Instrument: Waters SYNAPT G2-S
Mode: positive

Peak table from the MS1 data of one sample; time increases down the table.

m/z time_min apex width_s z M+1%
325.054 0.37 4.0e2 16 - -
201.888 0.56 1.1e3 12 - -
217.155 0.70 1.3e3 25 - -
274.092 0.76 1.0e3 24 - -
172.097 0.84 1.7e3 37 - -
192.032 0.84 1.7e3 13 - -
175.109 0.84 1.6e3 13 - -
158.130 0.84 1.4e3 20 - -
147.077 0.84 1.3e3 20 - -
176.040 0.84 1.3e3 20 - -
142.939 0.90 1.6e3 20 - -
173.056 0.90 1.5e3 15 - -
291.131 0.90 7.1e2 28 - -
218.988 0.90 6.4e2 25 - -
154.062 0.98 1.4e3 32 - -
173.961 0.98 9.9e2 25 - -
418.132 0.98 8.1e2 16 - -
224.067 1.04 1.6e3 16 - -
230.981 1.04 1.5e3 16 - -
261.988 1.04 1.0e3 16 - -
145.967 1.04 1.0e3 20 - -
299.933 1.04 9.3e2 16 - -
111.008 1.04 8.8e2 20 - -
243.044 1.04 7.5e2 20 - -
242.982 1.04 6.2e2 15 - -
101.977 1.04 6.0e2 28 - -
131.951 1.04 5.3e2 28 - -
256.120 1.04 5.2e2 20 - -
172.042 1.04 3.7e2 23 - -
197.006 1.10 1.8e3 15 - -
230.080 1.10 1.7e3 23 - -
349.140 1.10 1.3e3 15 - -
157.014 1.10 1.3e3 15 - -
350.123 1.10 9.4e2 15 - -
273.976 1.10 6.7e2 15 - -
271.107 1.10 5.7e2 20 - -
331.128 1.10 5.4e2 15 - -
332.112 1.10 5.3e2 20 - -
155.951 1.10 5.0e2 28 - -
405.106 1.10 5.0e2 16 - -
213.124 1.18 1.3e3 21 - -
181.097 1.18 1.2e3 28 - -
354.129 1.18 9.4e2 20 - -
366.041 1.18 8.8e2 16 - -
148.061 1.18 8.6e2 13 - -
124.991 1.18 7.8e2 35 - -
308.999 1.18 5.6e2 25 - -
174.059 1.18 4.9e2 20 - -
168.030 1.18 4.3e2 20 - -
188.091 1.18 3.1e2 21 - -
119.017 1.23 1.8e3 12 - -
184.097 1.23 1.7e3 24 - -
211.108 1.23 1.1e3 20 - -
230.139 1.23 1.0e3 16 - -
194.118 1.23 1.0e3 16 - -
272.110 1.23 9.3e2 16 - -
333.116 1.23 5.2e2 16 - -
276.181 1.23 4.8e2 23 - -
193.930 1.23 4.6e2 44 - -
126.972 1.23 3.8e2 40 - -
238.960 1.31 1.9e3 13 - -
121.065 1.31 1.3e3 20 - -
267.077 1.31 8.8e2 24 - -
287.100 1.31 7.8e2 44 - -
237.088 1.31 6.3e2 33 - -
406.098 1.31 5.9e2 23 - -
119.090 1.31 4.6e2 16 - -
389.045 1.31 3.7e2 16 - -
182.998 1.31 3.5e2 24 - -
114.971 1.31 3.4e2 28 - -
136.932 1.37 2.0e3 56 - -
229.032 1.37 1.5e3 56 - -
176.069 1.37 1.2e3 12 - -
185.042 1.37 1.1e3 24 - -
234.044 1.37 7.4e2 16 - -
191.020 1.37 5.7e2 15 - -
215.973 1.37 5.1e2 24 - -
436.186 1.37 5.0e2 15 - -
218.928 1.37 4.8e2 23 - -
115.966 1.37 4.6e2 23 - -
108.045 1.45 1.7e3 15 - -
311.124 1.45 1.5e3 20 - -
195.077 1.45 1.4e3 20 - -
185.092 1.45 1.1e3 15 - -
143.082 1.45 1.0e3 20 - -
104.071 1.45 1.0e3 16 - -
413.266 1.45 9.6e2 41 - -
237.018 1.45 9.0e2 15 - -
143.002 1.45 7.0e2 23 - -
169.017 1.45 4.4e2 20 - -
269.161 1.45 4.3e2 20 - -
206.995 1.45 2.6e2 20 - -
273.059 1.51 1.2e3 28 - -
167.087 1.51 7.6e2 28 - -
157.098 1.51 6.8e2 28 - -
144.992 1.51 6.1e2 33 - -
181.073 1.51 5.7e2 23 - -
159.958 1.51 4.9e2 31 - -
225.085 1.51 4.5e2 23 - -
117.936 1.51 3.7e2 28 - -
